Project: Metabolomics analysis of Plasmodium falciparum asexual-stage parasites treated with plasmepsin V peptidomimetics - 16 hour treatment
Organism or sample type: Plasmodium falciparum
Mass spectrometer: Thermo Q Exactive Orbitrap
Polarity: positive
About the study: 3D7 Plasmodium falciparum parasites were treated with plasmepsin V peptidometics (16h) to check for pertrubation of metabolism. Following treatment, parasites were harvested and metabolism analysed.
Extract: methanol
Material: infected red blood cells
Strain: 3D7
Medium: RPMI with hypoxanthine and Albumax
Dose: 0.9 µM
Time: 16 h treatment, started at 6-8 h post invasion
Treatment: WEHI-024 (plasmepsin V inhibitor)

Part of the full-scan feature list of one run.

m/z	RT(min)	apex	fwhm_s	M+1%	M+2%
234.077	3.56	4.5e5	19	11	-
878.487	3.59	6.9e5	16	52	-
882.517	3.59	3.4e5	13	45	-
212.095	3.61	2.5e6	22	-	-
880.504	3.61	6.0e5	14	-	-
862.553	3.61	4.8e5	11	-	-
833.512	3.61	3.3e5	12	-	-
856.505	3.62	1.5e6	13	57	-
810.525	3.62	1.4e6	13	61	-
860.536	3.62	7.8e5	13	-	-
714.505	3.62	4.2e5	15	51	-
812.542	3.65	1.3e7	12	48	19
836.540	3.65	5.5e6	12	52	-
834.524	3.65	4.8e6	13	48	-
838.555	3.65	2.9e6	12	45	-
840.571	3.65	1.7e6	11	47	-
858.522	3.65	1.5e6	13	50	-
90.282	3.65	7.6e5	13	-	-
832.508	3.65	6.7e5	13	-	-
90.394	3.65	3.7e5	11	-	-
577.517	3.65	3.6e5	13	-	-
790.556	3.67	2.2e6	13	45	-
788.540	3.67	1.1e6	11	48	-
904.588	3.67	7.0e5	13	54	28
692.520	3.67	6.3e5	12	38	-
784.509	3.67	5.6e5	10	48	-
690.505	3.67	5.6e5	11	50	-
881.510	3.67	4.7e5	13	-	-
762.522	3.67	4.4e5	13	44	-
786.523	3.67	3.6e5	9	-	-
861.541	3.67	3.2e5	12	-	-
909.543	3.67	3.2e5	11	64	-
658.539	3.70	4.1e5	6	43	-
612.554	3.71	1.5e6	9	49	-
636.555	3.71	1.2e6	7	47	-
774.537	3.71	6.1e5	13	46	-
662.569	3.71	5.4e5	7	44	22
86.950	3.71	4.8e5	16	-	-
632.524	3.71	3.6e5	7	-	-
686.568	3.71	3.6e5	6	51	-
647.457	3.71	3.4e5	5	50	-
638.570	3.73	1.5e6	9	43	-
660.555	3.73	1.0e6	7	40	-
776.554	3.73	9.5e5	23	-	-
634.539	3.73	8.8e5	7	49	-
640.585	3.73	8.1e5	8	45	-
680.474	3.73	7.1e5	5	57	-
610.539	3.73	7.1e5	7	38	-
754.573	3.73	6.5e5	11	-	-
663.452	3.73	4.3e5	9	-	-
630.617	3.73	3.8e5	5	48	-
646.613	3.74	1.7e6	9	45	-
765.524	3.74	6.4e5	22	-	-
933.777	3.74	3.9e5	11	63	-
620.596	3.74	3.6e5	6	-	-
648.628	3.76	3.3e6	10	46	18
950.800	3.76	1.0e6	7	65	21
429.372	3.76	8.9e5	16	42	-
796.615	3.76	6.8e5	24	-	-
538.519	3.76	5.3e5	9	49	-
87.511	3.76	3.8e5	5	-	-
797.585	3.76	3.3e5	10	-	-
834.598	3.77	2.3e6	18	61	-
766.527	3.77	1.6e6	25	-	-
836.612	3.77	1.4e6	17	46	-
778.575	3.77	1.0e6	22	47	-
832.581	3.77	9.2e5	17	66	-
749.526	3.77	3.3e5	17	-	-
89.618	3.77	3.3e5	6	-	-
89.842	3.77	3.2e5	8	-	-
742.530	3.79	8.6e5	33	47	-
768.592	3.79	7.0e5	21	47	-
747.567	3.79	6.4e5	18	-	-
830.566	3.79	4.5e5	13	-	-
810.598	3.80	1.0e7	20	53	-
808.582	3.80	7.2e6	19	49	-
806.567	3.80	6.7e6	21	47	-
780.546	3.80	4.1e6	30	52	-
740.519	3.80	2.4e6	30	44	-
804.549	3.80	1.1e6	32	61	-
794.602	3.80	9.0e5	11	45	-
838.624	3.80	5.9e5	7	-	-
90.066	3.80	5.0e5	13	-	-
87.287	3.80	4.3e5	6	-	-
818.600	3.80	3.5e5	12	-	-
782.567	3.82	2.4e7	27	49	-
764.520	3.82	1.2e6	23	-	-
724.525	3.82	1.0e6	26	52	-
87.176	3.82	9.2e5	24	-	-
87.063	3.82	6.5e5	9	-	-
775.602	3.82	6.1e5	29	-	-
746.612	3.82	5.6e5	17	-	-
87.511	3.82	5.1e5	8	-	-
777.559	3.82	4.6e5	18	-	-
728.558	3.82	4.5e5	15	-	-
770.607	3.82	3.4e5	26	-	-
786.598	3.83	1.9e7	25	48	-
784.582	3.83	1.9e7	24	45	-
788.612	3.83	1.2e7	27	44	12
752.557	3.83	2.3e6	28	55	-
